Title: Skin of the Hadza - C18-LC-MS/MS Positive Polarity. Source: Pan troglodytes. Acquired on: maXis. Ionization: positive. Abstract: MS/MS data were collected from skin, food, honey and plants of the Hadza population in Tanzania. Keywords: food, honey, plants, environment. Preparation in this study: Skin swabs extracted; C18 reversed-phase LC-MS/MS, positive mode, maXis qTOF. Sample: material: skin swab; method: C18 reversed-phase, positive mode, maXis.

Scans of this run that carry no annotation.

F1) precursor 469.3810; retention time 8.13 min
104.971[0.42]; 132.042[0.45]; 136.072[0.39]; 139.050[0.58]; 153.172[0.56]; 175.110[0.59]; 199.008[0.55]; 201.060[0.37];
209.981[0.46]; 216.830[0.38]; 219.178[0.40]; 234.152[0.47]; 236.060[0.40]; 287.185[0.40]; 301.193[0.43]; 332.257[0.50];
351.261[0.42]; 361.356[0.46]; 386.230[0.47]; 424.209[0.54]; 426.213[0.42]; 428.264[0.42]; 431.355[0.39]; 444.142[0.38];
466.361[0.40]; 466.412[0.44]; 467.288[1.00]; 467.353[0.35]

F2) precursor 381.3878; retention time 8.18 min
95.083[0.33]; 97.106[0.25]; 107.966[0.20]; 123.117[0.25]; 125.094[0.19]; 125.128[0.34]; 129.104[0.35]; 133.088[0.21];
137.132[0.31]; 151.149[0.20]; 177.163[0.31]; 180.110[0.24]; 184.885[0.23]; 199.000[0.21]; 205.201[0.41]; 239.260[0.21];
240.239[0.29]; 243.951[0.25]; 247.764[0.19]; 275.066[0.20]; 282.314[0.23]; 311.318[0.34]; 338.343[0.87]; 343.130[0.22];
377.273[0.28]; 379.295[0.24]; 379.375[0.31]; 381.390[1.00]

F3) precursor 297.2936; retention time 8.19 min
90.974[0.12]; 111.114[0.17]; 135.003[0.10]; 143.105[0.14]; 153.134[0.12]; 157.984[0.19]; 177.137[0.17]; 181.059[0.02];
182.087[0.13]; 184.888[0.13]; 184.926[0.11]; 185.887[0.14]; 234.027[0.10]; 237.125[0.13]; 239.097[0.17]; 239.144[0.10];
240.246[0.21]; 252.907[0.10]; 253.892[0.13]; 254.285[0.14]; 257.143[0.09]; 257.253[0.29]; 258.091[0.08]; 269.035[0.07];
275.274[0.07]; 287.203[0.04]; 293.061[0.09]; 297.293[1.00]

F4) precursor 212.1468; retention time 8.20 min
119.061[0.53]; 122.071[0.52]; 130.090[0.60]; 130.955[0.60]; 140.046[0.49]; 149.060[0.66]; 169.091[0.53]; 170.099[0.52];
171.196[0.15]; 176.991[0.35]; 194.128[0.58]; 212.148[1.00]

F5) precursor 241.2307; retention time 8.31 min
85.102[0.18]; 125.142[0.28]; 141.167[0.20]; 147.074[0.02]; 158.072[0.25]; 158.092[0.12]; 174.951[0.16]; 181.199[0.29];
183.225[0.22]; 186.216[0.19]; 194.924[0.18]; 195.127[0.28]; 211.192[0.27]; 241.233[1.00]

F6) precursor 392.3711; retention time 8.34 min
82.946[0.60]; 83.084[0.43]; 110.099[0.50]; 149.025[0.48]; 152.140[0.49]; 155.092[0.68]; 157.141[0.50]; 194.192[0.40];
195.119[0.38]; 197.191[0.33]; 198.009[0.47]; 221.136[0.32]; 227.092[0.48]; 227.199[0.34]; 237.215[0.49]; 252.141[0.48];
276.163[0.45]; 279.178[0.68]; 283.252[0.32]; 332.296[0.35]; 335.198[0.36]; 345.216[0.36]; 346.799[0.57]; 364.810[0.39];
367.199[0.36]; 378.350[0.34]; 390.253[0.41]; 392.367[1.00]

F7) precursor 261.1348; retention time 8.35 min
133.964[0.16]; 149.148[0.04]; 187.159[0.19]; 202.112[0.08]; 215.125[0.17]; 223.157[0.12]; 224.075[0.21]; 245.134[0.20];
255.905[0.11]; 261.136[1.00]

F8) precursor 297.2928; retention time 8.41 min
109.103[0.48]; 111.125[0.47]; 139.027[0.59]; 165.194[0.19]; 168.055[0.52]; 183.119[0.41]; 183.138[0.44]; 185.121[0.41];
195.121[0.65]; 197.212[0.48]; 197.237[0.05]; 207.094[0.28]; 207.194[0.49]; 214.116[0.52]; 221.839[0.20]; 225.162[0.33];
230.917[0.38]; 239.242[0.65]; 240.104[0.28]; 245.868[0.28]; 257.277[0.54]; 267.170[0.58]; 295.271[0.46]; 297.296[1.00]

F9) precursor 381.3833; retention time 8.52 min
97.103[0.33]; 107.963[0.33]; 111.084[0.27]; 111.113[0.41]; 114.099[0.47]; 142.066[0.30]; 182.902[0.50]; 222.225[0.30];
225.222[0.37]; 231.120[0.36]; 233.077[0.31]; 238.207[0.39]; 241.020[0.27]; 280.188[0.29]; 296.328[0.31]; 320.328[0.27];
321.315[0.41]; 335.925[0.37]; 337.044[0.39]; 337.172[0.30]; 337.325[0.30]; 337.377[0.58]; 338.343[1.00]; 340.169[0.42];
363.314[0.31]; 366.192[0.31]; 379.253[0.50]; 379.361[0.44]

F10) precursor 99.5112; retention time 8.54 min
80.938[0.37]; 88.003[0.85]; 97.008[1.00]; 99.510[0.80]

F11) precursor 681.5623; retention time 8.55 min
81.033[0.20]; 159.111[0.12]; 175.949[0.17]; 191.145[0.14]; 195.116[0.16]; 231.123[0.17]; 232.043[0.17]; 300.236[0.16];
325.308[0.13]; 329.235[0.16]; 334.182[0.15]; 336.231[0.17]; 353.292[0.16]; 357.216[0.14]; 421.422[0.13]; 433.262[0.13];
436.176[0.13]; 536.206[0.18]; 607.388[0.13]; 608.393[0.13]; 619.744[0.14]; 646.461[0.16]; 664.470[0.14]; 677.600[0.12];
679.443[0.14]; 679.571[0.14]; 679.949[0.13]; 681.558[1.00]

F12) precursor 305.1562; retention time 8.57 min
83.061[0.20]; 134.974[0.14]; 156.919[0.16]; 183.093[0.08]; 189.171[0.25]; 192.958[0.09]; 195.071[0.13]; 217.013[0.12];
219.059[0.18]; 231.108[0.16]; 234.192[0.13]; 235.130[0.15]; 238.914[0.18]; 244.142[0.14]; 258.823[0.17]; 263.137[0.15];
287.139[0.15]; 289.130[0.14]; 290.179[0.14]; 303.112[0.21]; 305.156[1.00]

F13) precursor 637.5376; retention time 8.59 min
178.012[0.12]; 184.889[0.12]; 202.862[0.13]; 217.106[0.12]; 237.104[0.13]; 249.172[0.12]; 257.134[0.12]; 279.130[0.11];
309.284[0.11]; 326.916[0.11]; 332.218[0.10]; 346.781[0.10]; 365.154[0.12]; 388.144[0.14]; 396.034[0.13]; 448.730[0.14];
469.376[0.12]; 492.202[0.11]; 520.204[0.14]; 563.218[0.12]; 567.116[0.13]; 592.507[0.13]; 596.127[0.11]; 619.502[0.13];
622.470[0.12]; 635.246[0.48]; 635.589[0.11]; 637.538[1.00]

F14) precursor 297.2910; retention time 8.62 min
97.101[0.36]; 109.127[0.25]; 129.087[0.29]; 143.113[0.25]; 161.023[0.22]; 162.908[0.34]; 162.994[0.15]; 184.888[0.19];
185.138[0.11]; 210.101[0.28]; 210.213[0.28]; 226.953[0.15]; 230.070[0.14]; 232.956[0.15]; 236.135[0.14]; 241.104[0.13];
254.143[0.23]; 254.282[0.05]; 255.889[0.22]; 257.252[0.18]; 267.232[0.09]; 275.271[0.22]; 278.168[0.15]; 295.781[0.17];
297.294[1.00]

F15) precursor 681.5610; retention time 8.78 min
89.056[0.10]; 135.004[0.09]; 176.025[0.11]; 216.925[0.10]; 217.051[0.09]; 281.094[0.12]; 283.278[0.13]; 383.141[0.21];
385.150[0.09]; 437.435[0.11]; 439.205[0.24]; 439.730[0.10]; 441.203[0.09]; 495.262[0.29]; 496.261[0.14]; 551.319[0.34];
552.326[0.14]; 566.931[0.09]; 606.218[0.09]; 607.381[0.33]; 608.388[0.18]; 637.510[0.11]; 663.456[0.41]; 664.457[0.18];
678.421[0.11]; 679.374[0.09]; 679.726[0.11]; 681.564[1.00]

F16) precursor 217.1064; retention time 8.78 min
90.977[0.62]; 107.967[0.32]; 111.042[0.34]; 131.081[0.12]; 152.913[0.03]; 156.922[0.24]; 160.087[0.30]; 162.107[0.43];
169.959[0.25]; 173.094[0.29]; 174.089[0.41]; 176.120[0.30]; 183.780[0.03]; 185.095[0.35]; 217.107[1.00]

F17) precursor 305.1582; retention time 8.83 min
90.973[0.07]; 105.076[0.12]; 107.965[0.09]; 158.961[0.09]; 188.093[0.08]; 202.084[0.12]; 206.191[0.08]; 212.230[0.12];
218.891[0.09]; 238.905[0.08]; 244.857[0.08]; 248.147[0.09]; 249.134[0.10]; 260.136[0.09]; 262.830[0.07]; 262.901[0.06];
264.901[0.11]; 275.244[0.08]; 305.155[1.00]

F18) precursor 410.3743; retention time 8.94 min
97.102[0.21]; 107.093[0.16]; 112.069[0.22]; 123.120[0.18]; 128.080[0.18]; 135.117[0.17]; 135.141[0.16]; 138.128[0.23];
191.184[0.15]; 195.121[0.18]; 203.185[0.19]; 236.173[0.17]; 261.260[0.16]; 282.850[0.25]; 287.881[0.19]; 313.976[0.18];
331.313[0.29]; 338.350[0.15]; 363.905[0.16]; 367.372[0.16]; 371.172[0.20]; 376.320[0.44]; 377.327[0.29]; 378.319[0.17];
392.335[0.15]; 406.299[0.18]; 408.336[0.22]; 410.374[1.00]

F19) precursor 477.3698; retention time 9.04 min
80.947[0.51]; 82.983[0.54]; 90.975[0.43]; 129.099[0.42]; 133.087[0.49]; 138.006[0.44]; 152.999[0.59]; 205.079[0.68];
216.916[0.62]; 217.106[0.49]; 218.921[0.47]; 224.081[0.54]; 227.091[0.48]; 242.926[1.00]; 243.937[0.41]; 250.177[0.52];
280.168[0.45]; 284.823[0.45]; 308.819[0.67]; 309.176[0.62]; 310.005[0.42]; 310.148[0.45]; 324.126[0.43]; 362.382[0.44];
413.210[0.72]; 435.293[0.58]; 461.412[0.99]; 475.272[0.54]

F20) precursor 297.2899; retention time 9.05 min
75.877[0.12]; 77.081[0.02]; 95.082[0.29]; 97.099[0.09]; 125.127[0.32]; 131.883[0.02]; 152.044[0.21]; 159.177[0.09];
162.906[0.17]; 175.101[0.19]; 181.196[0.28]; 184.885[0.49]; 185.899[0.25]; 194.048[0.18]; 199.183[0.06]; 207.114[0.27];
211.174[0.20]; 223.142[0.14]; 235.106[0.26]; 238.131[0.21]; 249.116[0.24]; 252.876[0.19]; 253.234[0.22]; 256.911[0.10];
273.976[0.19]; 297.292[1.00]

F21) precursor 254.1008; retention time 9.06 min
108.075[0.03]; 110.055[0.16]; 120.075[0.23]; 128.950[0.07]; 172.097[1.00]; 173.098[0.21]; 174.205[0.07]; 177.106[0.20];
184.886[0.16]; 195.083[0.24]; 195.110[0.20]; 195.133[0.08]; 208.111[0.19]; 238.186[0.26]; 238.247[0.23]; 239.150[0.23];
254.102[0.62]

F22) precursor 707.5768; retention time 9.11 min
89.060[0.14]; 107.967[0.12]; 182.897[0.11]; 184.897[0.15]; 190.028[0.16]; 242.848[0.10]; 264.147[0.12]; 301.132[0.17];
310.316[0.13]; 328.900[0.13]; 340.363[0.11]; 343.872[0.11]; 350.339[0.15]; 422.149[0.12]; 436.376[0.11]; 441.290[0.13];
445.271[0.11]; 470.717[0.12]; 485.361[0.11]; 495.218[0.11]; 531.708[0.14]; 538.990[0.11]; 592.246[0.10]; 607.428[0.11];
702.841[0.13]; 704.667[0.16]; 705.743[0.10]; 707.576[1.00]

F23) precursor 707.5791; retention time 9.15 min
174.013[0.07]; 183.071[0.09]; 205.108[0.08]; 219.171[0.08]; 226.077[0.07]; 242.848[0.08]; 253.826[0.07]; 275.090[0.08];
277.820[0.08]; 295.829[0.09]; 301.249[0.08]; 305.144[0.08]; 310.288[0.07]; 310.915[0.08]; 312.193[0.10]; 342.969[0.07];
345.973[0.10]; 364.160[0.08]; 418.859[0.11]; 449.152[0.08]; 473.837[0.08]; 482.305[0.07]; 506.198[0.08]; 513.339[0.11];
642.071[0.09]; 705.289[0.10]; 705.471[0.10]; 707.578[1.00]

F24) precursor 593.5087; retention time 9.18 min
90.980[0.34]; 140.045[0.28]; 158.973[0.21]; 163.149[0.30]; 205.111[0.30]; 226.950[0.44]; 242.848[0.22]; 248.053[0.23];
252.876[0.32]; 254.105[0.38]; 256.818[0.26]; 257.163[0.23]; 265.017[0.21]; 284.279[0.31]; 285.299[0.22]; 312.843[0.27];
314.107[0.32]; 320.862[0.26]; 353.091[0.31]; 422.161[0.22]; 426.018[0.26]; 461.156[0.25]; 487.686[0.30]; 542.194[0.23];
548.569[0.23]; 569.420[0.22]; 578.599[0.22]; 593.506[1.00]

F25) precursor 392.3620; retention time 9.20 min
90.976[0.25]; 107.963[0.55]; 142.159[0.30]; 149.019[0.33]; 150.031[0.41]; 156.037[0.28]; 157.081[0.31]; 158.966[0.26];
168.033[0.25]; 175.106[0.28]; 175.127[0.34]; 176.031[0.32]; 185.157[0.30]; 189.120[0.29]; 224.036[0.28]; 226.944[0.27];
227.202[0.47]; 229.016[0.29]; 260.820[0.25]; 261.138[0.32]; 268.941[0.33]; 280.304[0.24]; 305.043[0.23]; 322.256[0.28];
323.046[0.30]; 349.358[0.24]; 375.180[0.23]; 392.364[1.00]

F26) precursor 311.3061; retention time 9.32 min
87.053[0.32]; 101.069[0.13]; 107.962[0.33]; 111.115[0.29]; 115.048[0.32]; 127.085[0.42]; 138.101[0.12]; 158.971[0.23];
171.927[0.03]; 183.141[0.24]; 184.892[0.27]; 197.163[0.30]; 198.219[0.38]; 202.092[0.19]; 226.960[0.49]; 242.087[0.38];
242.957[0.13]; 243.937[0.15]; 258.149[0.36]; 268.296[0.32]; 272.176[0.33]; 292.225[0.18]; 301.968[0.12]; 309.192[0.39];
309.291[0.32]; 311.308[1.00]

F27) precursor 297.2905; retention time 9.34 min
83.085[0.25]; 90.977[0.36]; 92.887[0.04]; 97.105[0.34]; 155.067[0.43]; 158.966[0.12]; 161.023[0.30]; 162.059[0.20];
176.202[0.04]; 184.888[0.68]; 210.046[0.04]; 211.174[0.62]; 227.954[0.28]; 233.190[0.32]; 235.231[0.04]; 240.228[0.30];
254.289[0.22]; 256.105[0.34]; 269.036[0.26]; 283.178[0.35]; 295.183[0.16]; 297.293[1.00]

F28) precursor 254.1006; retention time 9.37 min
87.040[0.12]; 112.046[0.06]; 121.075[0.34]; 133.085[0.38]; 153.149[0.50]; 172.098[0.73]; 184.892[0.36]; 194.079[0.36];
196.240[0.04]; 219.121[0.39]; 227.133[0.26]; 239.149[0.37]; 254.104[1.00]

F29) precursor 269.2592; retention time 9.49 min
101.057[0.18]; 104.994[0.20]; 111.113[0.18]; 135.005[0.29]; 136.060[0.18]; 154.064[0.21]; 186.110[0.18]; 194.081[0.08];
200.952[0.15]; 205.006[0.14]; 211.091[0.12]; 211.122[0.19]; 212.187[0.19]; 215.151[0.15]; 237.135[0.19]; 253.133[0.21];
269.260[1.00]

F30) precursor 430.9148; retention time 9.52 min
90.973[0.20]; 124.082[0.37]; 158.967[0.35]; 161.018[0.22]; 171.018[0.28]; 218.918[0.19]; 226.954[1.00]; 227.037[0.28];
228.959[0.19]; 240.086[0.16]; 242.090[0.31]; 246.100[0.24]; 279.091[0.23]; 294.098[0.25]; 294.939[0.16]; 311.119[0.14];
311.287[0.20]; 366.299[0.35]; 374.199[0.22]; 383.073[0.17]; 383.280[0.30]; 412.305[0.18]; 413.404[0.15]; 415.245[0.18];
428.348[0.18]; 429.134[0.21]; 429.278[0.22]; 429.317[0.54]

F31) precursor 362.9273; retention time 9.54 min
90.976[0.28]; 107.965[0.35]; 109.098[0.15]; 134.998[0.23]; 152.859[0.20]; 158.965[1.00]; 170.018[0.22]; 176.118[0.24];
194.068[0.31]; 197.132[0.17]; 199.091[0.20]; 219.171[0.24]; 226.953[0.50]; 227.955[0.18]; 230.007[0.25]; 233.889[0.16];
252.099[0.23]; 269.862[0.19]; 278.918[0.21]; 293.093[0.24]; 295.091[0.17]; 304.932[0.17]; 318.236[0.20]; 319.088[0.15];
319.113[0.19]; 320.296[0.25]; 344.241[0.19]; 361.145[0.68]

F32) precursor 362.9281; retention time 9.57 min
90.974[0.53]; 107.967[0.19]; 158.965[0.93]; 164.098[0.22]; 190.157[0.15]; 198.060[0.23]; 213.089[0.15]; 215.142[0.20];
219.174[0.18]; 222.186[0.17]; 226.952[0.60]; 231.126[0.13]; 232.077[0.18]; 242.204[0.30]; 243.093[0.12]; 273.095[0.19];
294.930[0.20]; 295.183[0.12]; 295.990[0.16]; 297.003[0.12]; 320.329[0.17]; 335.284[0.16]; 345.285[0.16]; 361.101[0.16];
361.147[1.00]; 361.249[0.22]; 361.282[0.26]; 361.369[0.21]

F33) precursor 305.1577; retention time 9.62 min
135.002[0.13]; 138.909[0.09]; 158.966[0.18]; 173.076[0.15]; 189.161[0.16]; 190.108[0.11]; 190.898[0.15]; 192.950[0.12];
207.183[0.14]; 212.248[0.10]; 217.039[0.16]; 217.174[0.12]; 238.079[0.14]; 238.926[0.14]; 239.092[0.09]; 239.280[0.01];
249.131[0.12]; 251.100[0.18]; 258.820[0.11]; 294.797[0.12]; 302.268[0.11]; 303.144[0.17]; 303.272[0.16]; 305.158[1.00]

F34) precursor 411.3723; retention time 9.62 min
121.099[0.35]; 125.122[0.31]; 138.134[0.43]; 148.964[0.36]; 168.142[0.32]; 185.891[0.36]; 191.038[0.38]; 193.979[0.41];
195.169[0.41]; 211.203[0.53]; 212.088[0.36]; 244.021[0.33]; 292.253[0.34]; 301.150[0.32]; 321.340[0.31]; 323.160[0.35];
338.349[0.53]; 339.352[0.60]; 342.870[0.35]; 348.329[0.66]; 350.350[0.31]; 352.120[0.36]; 365.358[0.31]; 372.171[0.40];
376.325[0.47]; 393.346[0.43]; 409.417[0.92]; 411.368[1.00]

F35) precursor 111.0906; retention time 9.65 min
110.072[0.44]; 111.062[0.17]; 111.090[1.00]; 111.118[0.15]

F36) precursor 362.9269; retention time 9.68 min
89.062[0.27]; 90.978[0.61]; 135.002[0.27]; 151.099[0.24]; 156.052[0.30]; 158.965[0.46]; 175.111[0.32]; 182.126[0.31];
203.137[0.23]; 224.069[0.18]; 226.954[1.00]; 227.001[0.20]; 227.952[0.19]; 228.958[0.24]; 263.260[0.22]; 270.257[0.19];
288.158[0.19]; 296.890[0.21]; 305.325[0.24]; 317.067[0.23]; 322.345[0.25]; 332.295[0.20]; 346.309[0.31]; 347.317[0.25];
361.146[0.58]; 361.184[0.20]; 361.271[0.20]; 361.369[0.37]

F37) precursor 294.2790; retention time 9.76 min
90.976[0.46]; 110.072[0.16]; 114.103[0.13]; 114.135[0.17]; 123.938[0.21]; 143.142[0.15]; 151.121[0.11]; 158.966[1.00];
165.927[0.17]; 167.138[0.15]; 181.073[0.08]; 194.195[0.08]; 196.217[0.21]; 211.183[0.20]; 221.118[0.16]; 225.085[0.14];
225.157[0.12]; 226.951[0.48]; 227.952[0.11]; 228.832[0.07]; 233.050[0.18]; 250.275[0.27]; 251.097[0.19]; 254.105[0.13];
254.137[0.13]; 254.171[0.08]; 278.092[0.12]; 294.277[0.38]

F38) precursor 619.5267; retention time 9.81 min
136.011[0.14]; 182.172[0.10]; 200.949[0.08]; 213.086[0.09]; 216.922[0.13]; 222.124[0.09]; 232.898[0.11]; 254.282[0.08];
267.938[0.09]; 281.187[0.13]; 337.147[0.09]; 342.763[0.09]; 449.178[0.13]; 450.362[0.09]; 481.877[0.10]; 491.086[0.09];
501.160[0.12]; 561.360[0.11]; 576.640[0.12]; 577.337[0.08]; 579.475[0.11]; 602.582[0.09]; 605.431[0.09]; 616.439[0.09];
616.602[0.11]; 617.421[0.08]; 617.509[0.12]; 619.529[1.00]

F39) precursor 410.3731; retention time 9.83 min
165.129[0.14]; 184.919[0.19]; 196.173[0.17]; 210.188[0.16]; 213.161[0.16]; 216.923[0.15]; 218.927[0.14]; 221.178[0.16];
226.956[0.33]; 246.228[0.18]; 252.239[0.14]; 264.240[0.15]; 278.251[0.16]; 304.304[0.14]; 313.107[0.19]; 334.306[0.17];
348.327[0.20]; 358.308[0.21]; 371.159[0.16]; 371.186[0.19]; 372.336[0.17]; 376.321[0.43]; 377.325[0.23]; 393.340[0.15];
394.347[0.15]; 408.198[0.17]; 408.347[0.30]; 410.374[1.00]

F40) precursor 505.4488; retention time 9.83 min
125.080[0.75]; 135.002[0.76]; 158.961[1.00]; 183.209[0.71]; 184.895[0.90]; 200.916[0.62]; 200.952[0.74]; 218.915[0.60];
239.085[0.63]; 243.946[0.85]; 252.899[0.84]; 265.189[0.68]; 302.811[0.69]; 310.835[0.66]; 331.035[0.75]; 337.932[0.76];
366.981[0.78]; 388.854[0.68]; 390.884[0.91]; 406.332[0.63]; 436.264[0.71]; 436.862[0.56]; 459.872[0.53]; 467.358[0.60];
468.361[0.63]; 502.350[0.72]; 503.336[0.88]; 503.553[0.78]

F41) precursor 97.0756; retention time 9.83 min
83.181[0.03]; 97.075[1.00]

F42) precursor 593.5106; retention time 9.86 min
90.992[0.12]; 101.093[0.09]; 132.998[0.09]; 158.970[0.10]; 173.131[0.11]; 174.946[0.09]; 184.889[0.08]; 216.928[0.09];
216.963[0.12]; 226.954[0.11]; 231.205[0.11]; 252.870[0.08]; 280.997[0.09]; 292.868[0.11]; 309.326[0.08]; 337.092[0.09];
380.254[0.08]; 456.839[0.08]; 461.118[0.09]; 476.381[0.10]; 523.357[0.08]; 524.859[0.09]; 525.839[0.12]; 590.393[0.08];
590.438[0.14]; 590.559[0.08]; 591.482[0.10]; 593.511[1.00]

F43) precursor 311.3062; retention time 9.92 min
125.127[0.08]; 136.088[0.10]; 148.087[0.11]; 153.090[0.13]; 158.967[0.12]; 172.128[0.15]; 174.105[0.13]; 174.940[0.10];
175.949[0.10]; 195.138[0.16]; 221.221[0.10]; 222.118[0.09]; 226.949[0.12]; 227.160[0.10]; 227.214[0.08]; 228.874[0.10];
232.104[0.10]; 239.086[0.09]; 242.919[0.13]; 243.847[0.10]; 243.945[0.13]; 254.121[0.10]; 255.130[0.11]; 268.160[0.11];
309.064[0.09]; 309.123[0.13]; 309.295[0.14]; 311.307[1.00]

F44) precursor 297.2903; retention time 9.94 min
90.977[0.07]; 97.103[0.09]; 111.053[0.09]; 125.131[0.07]; 143.113[0.08]; 155.052[0.10]; 158.969[0.07]; 159.969[0.11];
177.991[0.09]; 184.895[0.10]; 199.186[0.09]; 209.108[0.08]; 211.944[0.06]; 213.199[0.10]; 227.969[0.10]; 229.736[0.07];
238.183[0.08]; 238.905[0.08]; 240.120[0.08]; 240.154[0.07]; 249.961[0.10]; 254.137[0.06]; 254.278[0.08]; 255.298[0.06];
263.147[0.10]; 283.201[0.08]; 295.289[0.07]; 297.291[1.00]
